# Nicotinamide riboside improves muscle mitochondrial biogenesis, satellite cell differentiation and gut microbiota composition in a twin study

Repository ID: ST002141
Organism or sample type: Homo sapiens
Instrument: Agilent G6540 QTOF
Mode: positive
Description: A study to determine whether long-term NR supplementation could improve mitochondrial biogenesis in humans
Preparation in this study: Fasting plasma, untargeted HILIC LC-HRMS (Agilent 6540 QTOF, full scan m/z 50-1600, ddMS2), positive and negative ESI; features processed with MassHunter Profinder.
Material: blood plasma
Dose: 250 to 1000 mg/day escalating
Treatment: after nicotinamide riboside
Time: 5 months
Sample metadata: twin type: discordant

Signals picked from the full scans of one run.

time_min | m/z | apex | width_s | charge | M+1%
0.41 | 842.711 | 3.0e3 | 2 | 2 | 68
0.42 | 1194.821 | 3.7e5 | 3 | 1 | 80
0.42 | 604.385 | 9.2e4 | 2 | 1 | 34
0.42 | 1221.829 | 1.5e4 | 2 | 1 | 82
0.42 | 1215.747 | 1.0e4 | 2 | - | -
0.42 | 1192.801 | 7.4e3 | 3 | - | -
0.42 | 1210.816 | 4.7e3 | 2 | - | -
0.43 | 515.414 | 1.1e6 | 2 | 1 | 34
0.43 | 532.440 | 1.0e6 | 2 | 1 | 33
0.43 | 663.455 | 8.1e5 | 2 | 1 | 44
0.43 | 537.395 | 4.5e4 | 2 | 1 | 33
0.43 | 604.460 | 4.2e4 | 2 | 1 | 40
0.43 | 553.369 | 2.5e4 | 3 | 1 | 33
0.43 | 621.311 | 2.1e4 | 2 | - | -
0.43 | 329.215 | 1.6e4 | 2 | - | -
0.43 | 934.642 | 1.3e4 | 2 | 1 | 63
0.43 | 707.491 | 1.2e4 | 2 | - | -
0.43 | 560.464 | 1.1e4 | 3 | - | -
0.43 | 647.459 | 1.0e4 | 2 | 1 | 48
0.43 | 607.391 | 1.0e4 | 2 | - | -
0.43 | 499.436 | 9.3e3 | 2 | - | -
0.43 | 708.503 | 8.9e3 | 2 | - | -
0.43 | 750.408 | 6.0e3 | 2 | - | -
0.43 | 546.454 | 5.7e3 | 2 | - | -
0.43 | 801.553 | 4.0e3 | 2 | - | -
0.43 | 872.769 | 3.4e3 | 3 | 1 | 58
0.43 | 587.438 | 3.0e3 | 4 | 1 | 53
0.43 | 543.446 | 2.9e3 | 2 | - | -
0.43 | 898.785 | 2.1e3 | 2 | - | -
0.44 | 431.179 | 3.3e4 | 2 | 1 | 29
0.44 | 637.306 | 1.9e4 | 2 | - | -
0.44 | 531.409 | 1.7e4 | 2 | - | -
0.44 | 654.333 | 1.6e4 | 2 | 1 | 37
0.44 | 429.373 | 1.5e4 | 2 | - | -
0.44 | 369.352 | 1.4e4 | 2 | - | -
0.44 | 473.318 | 8.7e3 | 2 | - | -
0.44 | 566.411 | 8.2e3 | 2 | - | -
0.44 | 571.448 | 6.5e3 | 2 | 1 | 42
0.44 | 552.431 | 5.4e3 | 3 | 1 | 57
0.44 | 565.404 | 5.0e3 | 2 | - | -
0.44 | 530.311 | 4.9e3 | 2 | - | -
0.44 | 550.416 | 3.9e3 | 2 | - | -
0.44 | 874.783 | 2.6e3 | 3 | - | -
0.44 | 403.234 | 2.0e3 | 2 | - | -
0.45 | 585.273 | 6.8e5 | 2 | 1 | 36
0.45 | 338.343 | 3.1e5 | 2 | 1 | 22
0.45 | 226.181 | 1.5e5 | 2 | - | -
0.45 | 228.197 | 1.4e5 | 2 | 1 | 13
0.45 | 244.191 | 5.9e4 | 2 | 1 | 13
0.45 | 622.309 | 5.2e4 | 3 | 1 | 33
0.45 | 299.140 | 4.5e4 | 2 | 1 | 20
0.45 | 714.371 | 2.5e4 | 2 | 1 | 41
0.45 | 208.170 | 2.4e4 | 2 | - | -
0.45 | 742.402 | 2.1e4 | 2 | 1 | 33
0.45 | 551.425 | 9.2e3 | 2 | - | -
0.45 | 728.386 | 7.6e3 | 2 | 1 | 39
0.45 | 254.212 | 6.7e3 | 2 | - | -
0.45 | 399.252 | 6.3e3 | 2 | - | -
0.45 | 639.192 | 6.2e3 | 2 | - | -
0.45 | 694.330 | 6.1e3 | 2 | - | -
0.45 | 368.317 | 5.9e3 | 2 | - | -
0.45 | 583.257 | 4.8e3 | 3 | - | -
0.45 | 256.227 | 4.6e3 | 2 | - | -
0.45 | 214.180 | 4.3e3 | 4 | - | -
0.45 | 285.218 | 4.3e3 | 2 | - | -
0.45 | 718.401 | 4.2e3 | 2 | - | -
0.45 | 401.269 | 4.1e3 | 2 | - | -
0.45 | 342.193 | 3.9e3 | 2 | - | -
0.45 | 896.300 | 3.6e3 | 2 | 1 | 43
0.45 | 754.403 | 3.0e3 | 2 | - | -
0.45 | 211.170 | 2.9e3 | 3 | - | -
0.45 | 366.374 | 2.8e3 | 3 | - | -
0.45 | 660.373 | 2.0e3 | 2 | - | -
0.46 | 568.298 | 2.8e6 | 2 | 1 | 27
0.46 | 640.320 | 1.4e5 | 2 | 1 | 31
0.46 | 320.171 | 1.4e5 | 3 | 1 | 16
0.46 | 584.265 | 9.4e4 | 2 | - | -
0.46 | 816.425 | 8.2e4 | 2 | 1 | 38
0.46 | 392.193 | 7.4e4 | 2 | 1 | 19
0.46 | 177.055 | 4.1e4 | 2 | 1 | 11
0.46 | 223.097 | 3.4e4 | 2 | 1 | 15
0.46 | 312.160 | 2.4e4 | 2 | - | -
0.46 | 577.483 | 1.9e4 | 2 | 1 | 40
0.46 | 436.219 | 1.6e4 | 2 | - | -
0.46 | 149.023 | 1.3e4 | 2 | - | -
0.46 | 595.308 | 1.2e4 | 2 | - | -
0.46 | 575.468 | 1.1e4 | 2 | 1 | 43
0.46 | 336.325 | 1.1e4 | 2 | - | -
0.46 | 281.248 | 1.0e4 | 2 | - | -
0.46 | 464.213 | 9.7e3 | 2 | - | -
0.46 | 386.218 | 8.8e3 | 2 | - | -
0.46 | 595.494 | 8.1e3 | 2 | - | -
0.46 | 380.337 | 7.5e3 | 3 | 1 | 23
0.46 | 450.235 | 7.0e3 | 2 | - | -
0.46 | 350.326 | 6.9e3 | 3 | - | -
0.46 | 279.233 | 6.6e3 | 2 | 1 | 22
0.46 | 99.044 | 6.6e3 | 2 | - | -
0.46 | 579.498 | 6.1e3 | 2 | 1 | 41
0.46 | 888.447 | 5.5e3 | 2 | - | -
0.46 | 581.241 | 5.4e3 | 2 | - | -
0.46 | 352.321 | 5.4e3 | 2 | - | -
0.46 | 712.341 | 5.1e3 | 2 | - | -
0.46 | 593.479 | 4.7e3 | 2 | - | -
0.46 | 284.128 | 4.6e3 | 3 | - | -
0.46 | 354.337 | 4.0e3 | 2 | - | -
0.46 | 475.297 | 4.0e3 | 3 | - | -
0.46 | 297.243 | 4.0e3 | 4 | - | -
0.46 | 347.171 | 3.8e3 | 2 | - | -
0.46 | 397.237 | 3.7e3 | 3 | - | -
0.46 | 474.271 | 3.4e3 | 2 | - | -
0.46 | 617.476 | 3.4e3 | 2 | 1 | 38
0.46 | 557.454 | 3.2e3 | 4 | - | -
0.46 | 870.434 | 3.0e3 | 2 | - | -
0.46 | 619.495 | 2.9e3 | 2 | - | -
0.46 | 525.277 | 2.8e3 | 2 | - | -
0.46 | 363.311 | 2.5e3 | 4 | - | -
0.46 | 607.253 | 2.4e3 | 2 | - | -
0.46 | 334.310 | 2.2e3 | 3 | - | -
0.46 | 552.276 | 2.1e3 | 3 | - | -
0.46 | 333.300 | 2.0e3 | 3 | - | -
0.47 | 309.113 | 2.4e6 | 2 | 1 | 19
0.47 | 286.145 | 5.8e5 | 2 | 1 | 17
0.47 | 353.150 | 1.1e5 | 2 | 1 | 21
0.47 | 251.071 | 6.6e4 | 2 | 1 | 18
0.47 | 163.039 | 5.4e4 | 2 | - | -
0.47 | 198.186 | 2.6e4 | 3 | 1 | 12
0.47 | 347.069 | 1.6e4 | 2 | 1 | 19
0.47 | 424.364 | 9.5e3 | 3 | 1 | 28
0.47 | 468.390 | 9.1e3 | 3 | 1 | 38
0.47 | 367.166 | 8.3e3 | 2 | - | -
0.47 | 556.298 | 7.6e3 | 2 | - | -
0.47 | 158.154 | 7.2e3 | 6 | - | -
0.47 | 201.055 | 7.2e3 | 2 | - | -
0.47 | 496.276 | 6.2e3 | 2 | - | -
0.47 | 417.230 | 5.5e3 | 2 | - | -
0.47 | 295.227 | 4.9e3 | 3 | - | -
0.47 | 521.420 | 4.5e3 | 4 | - | -
0.47 | 121.028 | 4.4e3 | 2 | - | -
0.47 | 540.301 | 4.2e3 | 2 | - | -
0.47 | 315.196 | 4.0e3 | 2 | - | -
0.47 | 303.144 | 4.0e3 | 3 | - | -
0.47 | 340.154 | 4.0e3 | 2 | - | -
0.47 | 541.294 | 3.0e3 | 2 | - | -
0.47 | 452.248 | 2.8e3 | 2 | - | -
0.47 | 313.238 | 2.4e3 | 2 | - | -
0.47 | 502.376 | 2.2e3 | 2 | - | -
0.48 | 415.212 | 1.9e4 | 2 | - | -
0.48 | 432.239 | 1.1e4 | 2 | - | -
0.48 | 324.202 | 9.5e3 | 2 | - | -
0.48 | 183.079 | 9.4e3 | 3 | - | -
0.48 | 512.416 | 7.4e3 | 3 | 1 | 26
0.48 | 272.129 | 6.2e3 | 2 | - | -
0.48 | 698.360 | 6.1e3 | 3 | 1 | 37
0.48 | 716.404 | 6.0e3 | 2 | - | -
0.48 | 556.443 | 5.4e3 | 3 | - | -
0.48 | 672.380 | 5.1e3 | 2 | - | -
0.48 | 628.353 | 4.8e3 | 2 | - | -
0.49 | 207.160 | 1.3e5 | 2 | 1 | 11
0.49 | 387.194 | 6.2e4 | 2 | 1 | 22
0.49 | 224.186 | 2.2e4 | 2 | 1 | 12
0.49 | 131.107 | 1.7e4 | 2 | - | -
0.49 | 73.064 | 1.2e4 | 2 | - | -
0.49 | 200.165 | 1.0e4 | 2 | - | -
0.49 | 431.316 | 7.8e3 | 2 | 1 | 33
0.49 | 109.101 | 6.8e3 | 2 | - | -
0.49 | 430.244 | 6.8e3 | 5 | - | -
0.49 | 329.232 | 5.7e3 | 2 | - | -
0.49 | 127.111 | 4.3e3 | 2 | - | -
0.49 | 307.097 | 2.7e3 | 2 | - | -
0.50 | 311.129 | 5.0e5 | 2 | 1 | 20
0.50 | 325.108 | 1.2e5 | 2 | 1 | 19
0.50 | 293.118 | 4.3e4 | 2 | 1 | 22
0.50 | 182.058 | 2.3e4 | 2 | - | -
0.50 | 369.145 | 1.6e4 | 2 | 1 | 24
0.50 | 165.031 | 1.3e4 | 2 | - | -
0.50 | 355.166 | 1.1e4 | 2 | - | -
0.50 | 338.182 | 1.1e4 | 2 | - | -
0.50 | 271.063 | 9.3e3 | 2 | - | -
0.50 | 470.260 | 4.7e3 | 2 | - | -
0.50 | 175.039 | 4.6e3 | 2 | - | -
0.50 | 406.208 | 4.5e3 | 2 | - | -
0.50 | 512.271 | 3.8e3 | 5 | - | -
0.50 | 356.175 | 3.1e3 | 3 | - | -
0.51 | 514.286 | 8.4e4 | 2 | 1 | 24
0.51 | 249.134 | 3.8e4 | 2 | 1 | 12
0.51 | 762.414 | 7.2e3 | 3 | - | -
0.51 | 310.311 | 4.7e3 | 12 | - | -
0.51 | 322.186 | 4.1e3 | 2 | - | -
0.51 | 656.321 | 3.7e3 | 5 | - | -
0.51 | 536.270 | 2.9e3 | 2 | - | -
0.51 | 436.253 | 2.7e3 | 2 | - | -
0.51 | 564.299 | 2.3e3 | 3 | - | -
0.52 | 266.160 | 4.2e4 | 2 | 1 | 13
0.52 | 302.139 | 4.1e3 | 5 | - | -
0.52 | 322.149 | 2.8e3 | 2 | - | -
0.53 | 211.144 | 1.8e4 | 3 | 1 | 15
0.53 | 452.212 | 5.4e3 | 2 | - | -
0.53 | 284.331 | 4.2e3 | 2 | - | -
0.53 | 111.117 | 3.1e3 | 2 | - | -
0.53 | 666.333 | 2.7e3 | 3 | 1 | 46
0.53 | 561.290 | 2.4e3 | 2 | 1 | 50
0.53 | 254.159 | 2.2e3 | 2 | - | -
0.53 | 336.319 | 2.2e3 | 10 | - | -
0.53 | 840.422 | 2.1e3 | 4 | 1 | 64
0.54 | 357.279 | 7.1e3 | 2 | - | -
0.54 | 240.145 | 6.8e3 | 2 | - | -
0.54 | 277.097 | 5.5e3 | 2 | - | -
0.54 | 396.223 | 4.9e3 | 2 | - | -
0.54 | 796.396 | 2.8e3 | 3 | 1 | 52
0.54 | 898.463 | 2.5e3 | 4 | 1 | 43
0.54 | 884.445 | 2.3e3 | 4 | - | -
0.54 | 926.459 | 2.3e3 | 5 | 1 | 61
0.55 | 195.088 | 3.9e5 | 2 | 1 | 9
0.55 | 363.217 | 9.2e3 | 2 | - | -
0.55 | 655.316 | 8.9e3 | 2 | - | -
0.55 | 138.066 | 4.1e3 | 2 | - | -
0.55 | 582.275 | 3.5e3 | 2 | - | -
0.55 | 193.144 | 2.9e3 | 4 | - | -
0.55 | 1028.525 | 2.2e3 | 2 | 1 | 49
0.55 | 229.194 | 2.0e3 | 4 | - | -
0.56 | 198.053 | 4.9e4 | 2 | - | -
0.56 | 181.026 | 2.9e4 | 2 | - | -
0.56 | 197.129 | 1.6e4 | 2 | - | -
0.56 | 225.064 | 8.9e3 | 2 | - | -
0.56 | 370.207 | 6.9e3 | 2 | - | -
0.56 | 327.123 | 4.2e3 | 4 | - | -
0.56 | 712.343 | 2.3e3 | 2 | - | -
0.57 | 202.144 | 2.9e3 | 2 | - | -
0.57 | 215.176 | 2.9e3 | 2 | - | -
0.57 | 595.349 | 2.5e3 | 2 | - | -
0.57 | 226.159 | 2.2e3 | 10 | - | -
0.58 | 271.206 | 5.7e3 | 2 | - | -
0.59 | 114.091 | 1.7e6 | 2 | 1 | 6
0.59 | 227.176 | 1.7e5 | 2 | - | -
0.59 | 79.054 | 4.0e3 | 2 | - | -
0.59 | 776.538 | 3.3e3 | 3 | 1 | 52
0.59 | 69.070 | 3.2e3 | 2 | - | -
0.59 | 96.080 | 2.6e3 | 2 | - | -
0.59 | 158.118 | 2.4e3 | 3 | - | -
0.59 | 532.294 | 2.1e3 | 2 | - | -
0.60 | 583.255 | 1.4e4 | 2 | - | -
0.60 | 220.147 | 6.7e3 | 2 | - | -
0.60 | 188.128 | 3.7e3 | 2 | - | -
0.60 | 210.222 | 3.0e3 | 2 | - | -
0.61 | 201.160 | 6.7e3 | 2 | - | -
0.61 | 132.102 | 3.1e3 | 9 | - | -
0.61 | 349.140 | 2.8e3 | 2 | - | -
0.62 | 325.172 | 1.1e5 | 2 | 1 | 23
0.62 | 284.171 | 1.3e4 | 2 | - | -
0.62 | 267.144 | 1.0e4 | 2 | - | -
0.62 | 341.166 | 6.7e3 | 2 | - | -
0.62 | 333.145 | 4.8e3 | 4 | - | -
0.62 | 402.358 | 2.0e3 | 2 | - | -
0.63 | 460.276 | 1.9e4 | 2 | 1 | 20
0.63 | 134.060 | 1.6e4 | 2 | - | -
0.63 | 144.982 | 1.0e4 | 4 | - | -
0.64 | 584.263 | 2.7e4 | 3 | - | -
0.64 | 144.102 | 1.2e4 | 2 | - | -
0.64 | 144.175 | 8.1e3 | 2 | - | -
0.64 | 665.246 | 7.8e3 | 4 | 1 | 39
0.64 | 166.159 | 6.4e3 | 3 | - | -
0.64 | 538.483 | 3.3e3 | 2 | - | -
0.64 | 103.955 | 2.6e3 | 5 | - | -
0.65 | 100.076 | 2.4e4 | 2 | - | -
0.65 | 585.269 | 2.2e4 | 3 | 1 | 33
0.65 | 876.683 | 3.7e3 | 3 | 1 | 55
0.65 | 878.698 | 3.7e3 | 2 | 1 | 53
0.65 | 874.667 | 3.1e3 | 3 | 1 | 55
0.65 | 872.649 | 2.5e3 | 3 | - | -
0.65 | 169.097 | 2.1e3 | 2 | - | -
0.66 | 818.606 | 7.3e4 | 2 | 1 | 51
0.66 | 821.622 | 2.9e4 | 3 | - | -
0.66 | 816.591 | 1.6e4 | 2 | 1 | 49
0.66 | 854.570 | 1.4e4 | 2 | 1 | 51
0.66 | 848.650 | 8.4e3 | 2 | - | -
0.66 | 850.667 | 8.0e3 | 2 | 1 | 62
0.66 | 846.634 | 6.2e3 | 3 | 1 | 52
0.66 | 228.233 | 5.9e3 | 3 | - | -
0.66 | 862.631 | 4.0e3 | 3 | 1 | 50
0.66 | 844.621 | 2.7e3 | 2 | - | -
0.67 | 834.603 | 4.8e5 | 2 | 1 | 52
0.67 | 794.607 | 3.7e5 | 2 | 1 | 48
0.67 | 766.576 | 2.8e5 | 2 | 1 | 45
0.67 | 792.591 | 1.8e5 | 2 | 1 | 46
0.67 | 832.586 | 1.6e5 | 2 | 1 | 50
0.67 | 796.617 | 1.5e5 | 2 | - | -
0.67 | 790.576 | 5.5e4 | 2 | 1 | 51
0.67 | 830.570 | 5.1e4 | 2 | 1 | 51
0.67 | 130.159 | 4.5e4 | 2 | 1 | 9
0.67 | 765.563 | 1.5e4 | 2 | - | -
0.67 | 856.583 | 1.1e4 | 2 | 1 | 52
0.67 | 858.598 | 6.3e3 | 2 | - | -
0.67 | 860.616 | 4.4e3 | 2 | - | -
0.67 | 312.158 | 3.0e3 | 2 | - | -
0.67 | 829.556 | 2.8e3 | 2 | - | -
0.68 | 806.571 | 1.8e6 | 2 | 1 | 49
0.68 | 808.586 | 1.3e6 | 2 | 1 | 43
0.68 | 810.602 | 1.1e6 | 2 | 1 | 45
0.68 | 768.590 | 2.2e5 | 2 | 1 | 41
0.68 | 181.073 | 6.8e4 | 4 | 1 | 11
0.68 | 1588.135 | 5.6e4 | 2 | 1 | 97
0.68 | 804.555 | 5.1e4 | 2 | 1 | 54
0.68 | 1576.168 | 1.4e4 | 2 | 1 | 75
0.68 | 1550.152 | 1.0e4 | 2 | 1 | 72
0.68 | 1580.182 | 6.9e3 | 2 | - | -
0.68 | 1583.190 | 2.4e3 | 2 | - | -
0.68 | 124.051 | 2.1e3 | 2 | - | -
0.69 | 782.571 | 2.3e6 | 2 | 1 | 47
0.69 | 784.586 | 2.0e6 | 2 | 1 | 43
0.69 | 786.602 | 1.7e6 | 3 | 1 | 44
0.69 | 1566.149 | 1.2e5 | 2 | 1 | 77
0.69 | 1564.135 | 7.9e4 | 2 | 1 | 86
0.69 | 742.575 | 5.4e4 | 2 | 1 | 44
0.69 | 426.358 | 2.5e4 | 2 | 1 | 31
0.69 | 428.373 | 8.7e3 | 2 | - | -
0.69 | 779.543 | 8.1e3 | 2 | - | -
0.69 | 1526.143 | 6.0e3 | 2 | 1 | 82
0.69 | 740.559 | 3.3e3 | 2 | 1 | 47
0.69 | 1524.139 | 2.9e3 | 2 | 1 | 97
0.69 | 716.558 | 2.3e3 | 2 | - | -
0.70 | 758.571 | 6.3e6 | 3 | 1 | 46
0.70 | 756.556 | 3.9e5 | 2 | 1 | 44
0.70 | 1516.136 | 3.1e5 | 2 | 1 | 89
0.70 | 1542.148 | 1.9e5 | 2 | 1 | 76
0.70 | 1540.134 | 1.2e5 | 2 | 1 | 86
0.70 | 1514.118 | 3.8e4 | 2 | 1 | 91
0.70 | 754.539 | 3.0e4 | 2 | 1 | 47
0.70 | 184.074 | 2.7e4 | 4 | 1 | 7
0.70 | 1538.118 | 2.6e4 | 2 | 1 | 94
0.70 | 1530.152 | 9.5e3 | 2 | 1 | 78
0.70 | 125.000 | 4.6e3 | 4 | - | -
0.70 | 1556.157 | 4.6e3 | 3 | - | -
0.70 | 1536.111 | 3.2e3 | 3 | - | -
0.70 | 425.348 | 2.5e3 | 2 | - | -
0.70 | 1500.129 | 2.3e3 | 2 | - | -
0.70 | 719.577 | 2.1e3 | 4 | - | -
0.71 | 732.555 | 2.8e5 | 2 | 1 | 40
0.71 | 730.540 | 1.7e5 | 2 | 1 | 41
0.71 | 195.123 | 3.7e4 | 4 | 1 | 10
0.71 | 1490.116 | 3.2e4 | 2 | 1 | 76
0.71 | 400.343 | 1.9e4 | 2 | 1 | 27
0.71 | 1488.101 | 1.6e4 | 2 | 1 | 87
0.71 | 1504.136 | 7.4e3 | 4 | 1 | 70
0.71 | 212.149 | 6.5e3 | 4 | - | -
0.71 | 398.327 | 5.7e3 | 3 | 1 | 28
0.71 | 1513.106 | 5.5e3 | 2 | - | -
0.71 | 729.527 | 4.9e3 | 2 | - | -
0.71 | 422.327 | 2.3e3 | 3 | - | -
0.71 | 126.092 | 2.1e3 | 2 | - | -
0.72 | 706.539 | 3.4e4 | 2 | 1 | 43
0.72 | 185.129 | 2.9e4 | 2 | 1 | 10
0.72 | 704.523 | 1.7e4 | 2 | 1 | 45
0.72 | 372.310 | 1.7e4 | 2 | 1 | 18
0.72 | 678.507 | 9.6e3 | 2 | 1 | 40
0.72 | 796.528 | 5.3e3 | 6 | 1 | 53
0.72 | 394.295 | 4.4e3 | 2 | - | -
0.72 | 396.311 | 2.1e3 | 4 | - | -
0.73 | 370.295 | 3.8e4 | 2 | 1 | 23
0.73 | 750.544 | 1.6e4 | 3 | 1 | 42
0.73 | 1342.833 | 1.4e4 | 2 | 1 | 84
0.73 | 151.096 | 9.9e3 | 2 | - | -
0.73 | 316.212 | 9.7e3 | 2 | 1 | 18
0.73 | 752.556 | 8.2e3 | 2 | 1 | 45
0.73 | 168.123 | 4.5e3 | 2 | - | -
0.73 | 392.280 | 4.4e3 | 2 | - | -
0.73 | 1368.845 | 4.1e3 | 2 | 1 | 59
0.73 | 1370.863 | 4.0e3 | 2 | - | -
0.73 | 1508.107 | 3.0e3 | 2 | 1 | 68
0.73 | 1366.832 | 2.6e3 | 2 | 1 | 96
0.74 | 585.272 | 9.4e4 | 2 | 1 | 36
0.74 | 368.280 | 1.6e4 | 2 | 1 | 22
0.74 | 184.169 | 1.6e4 | 2 | - | -
0.74 | 724.528 | 9.5e3 | 2 | 1 | 45
0.74 | 749.532 | 5.6e3 | 2 | - | -
0.74 | 174.149 | 4.3e3 | 2 | - | -
0.74 | 583.255 | 2.7e3 | 2 | - | -
0.74 | 172.133 | 2.1e3 | 2 | - | -
0.74 | 799.580 | 2.1e3 | 2 | - | -
0.74 | 570.308 | 2.0e3 | 2 | - | -
0.75 | 356.280 | 1.1e4 | 3 | 1 | 30
0.75 | 792.571 | 7.2e3 | 2 | - | -
0.75 | 114.091 | 6.8e3 | 8 | 1 | 10
0.75 | 726.542 | 4.1e3 | 2 | 1 | 42
0.75 | 599.391 | 3.3e3 | 3 | - | -
0.75 | 722.515 | 3.0e3 | 2 | - | -
0.75 | 728.553 | 2.7e3 | 2 | - | -
0.75 | 142.159 | 2.0e3 | 2 | - | -
0.76 | 344.280 | 3.5e4 | 2 | 1 | 20
0.76 | 776.579 | 6.8e3 | 3 | 1 | 50
0.76 | 366.264 | 5.7e3 | 3 | 1 | 14
0.76 | 330.264 | 4.8e3 | 4 | 1 | 25
0.76 | 136.112 | 4.6e3 | 16 | - | -
0.76 | 424.363 | 2.9e3 | 153 | 1 | 29
0.76 | 139.124 | 2.1e3 | 7 | - | -
0.77 | 342.264 | 3.9e4 | 3 | 1 | 18
0.77 | 764.524 | 1.9e4 | 2 | 1 | 45
0.77 | 774.572 | 8.4e3 | 4 | - | -
0.77 | 138.128 | 7.1e3 | 3 | - | -
0.78 | 740.523 | 8.2e3 | 4 | 1 | 46
0.78 | 700.528 | 2.8e3 | 3 | 1 | 38
